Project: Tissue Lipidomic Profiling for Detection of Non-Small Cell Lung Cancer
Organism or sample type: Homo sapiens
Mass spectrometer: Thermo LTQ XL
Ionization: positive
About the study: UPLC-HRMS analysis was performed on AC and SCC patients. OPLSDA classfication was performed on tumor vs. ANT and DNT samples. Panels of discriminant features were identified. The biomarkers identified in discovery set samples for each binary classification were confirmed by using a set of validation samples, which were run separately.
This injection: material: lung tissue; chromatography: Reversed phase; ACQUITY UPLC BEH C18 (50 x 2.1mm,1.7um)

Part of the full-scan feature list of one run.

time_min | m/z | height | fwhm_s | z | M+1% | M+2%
15.45 | 825.6933 | 2.5e6 | 7 | 1 | 54 | -
15.45 | 841.6664 | 1.4e6 | 7 | - | - | -
15.45 | 705.6539 | 7.4e5 | 15 | - | - | -
15.45 | 158.1175 | 7.0e5 | 40 | - | - | -
15.47 | 1023.8849 | 3.2e6 | 14 | - | - | -
15.47 | 1049.8981 | 3.0e6 | 15 | 1 | 66 | -
15.47 | 614.6228 | 1.9e6 | 14 | 1 | 48 | -
15.47 | 547.4720 | 1.4e6 | 16 | 1 | 48 | -
15.47 | 996.8336 | 1.3e6 | 11 | - | - | -
15.47 | 263.2369 | 7.6e5 | 36 | - | - | -
15.47 | 211.6855 | 6.8e5 | 7 | - | - | -
15.49 | 1034.8231 | 9.3e5 | 13 | - | - | -
15.49 | 101.6433 | 6.8e5 | 8 | - | - | -
15.51 | 855.7424 | 6.8e6 | 9 | 1 | 65 | -
15.51 | 218.1894 | 2.7e6 | 9 | - | - | -
15.51 | 804.7779 | 1.4e6 | 13 | - | - | -
15.51 | 218.4402 | 1.2e6 | 10 | - | - | -
15.51 | 582.5970 | 1.1e6 | 15 | - | - | -
15.51 | 151.0614 | 1.1e6 | 39 | - | - | -
15.51 | 428.3371 | 8.4e5 | 32 | - | - | -
15.51 | 362.3264 | 7.9e5 | 40 | - | - | -
15.51 | 158.1539 | 7.7e5 | 33 | - | - | -
15.51 | 719.6312 | 7.2e5 | 14 | - | - | -
15.53 | 1152.9285 | 5.7e6 | 9 | 1 | 73 | 38
15.53 | 939.8117 | 4.2e6 | 16 | - | - | -
15.53 | 997.8663 | 1.1e6 | 11 | 1 | 90 | -
15.53 | 959.8563 | 1.0e6 | 13 | 1 | 74 | -
15.53 | 628.6389 | 9.3e5 | 21 | - | - | -
15.53 | 102.6417 | 7.4e5 | 13 | - | - | -
15.55 | 940.8325 | 6.2e6 | 14 | - | - | -
15.55 | 611.5548 | 2.0e6 | 16 | - | - | -
15.55 | 910.7826 | 1.6e6 | 11 | - | - | -
15.55 | 896.7015 | 1.1e6 | 9 | - | - | -
15.55 | 102.5303 | 1.0e6 | 7 | - | - | -
15.55 | 970.8194 | 8.0e5 | 9 | - | - | -
15.55 | 469.4361 | 7.1e5 | 15 | - | - | -
15.58 | 1002.8319 | 3.6e6 | 16 | - | - | -
15.58 | 1043.9078 | 1.3e6 | 13 | - | - | -
15.58 | 261.2423 | 9.2e5 | 57 | - | - | -
15.58 | 119.6580 | 8.9e5 | 8 | - | - | -
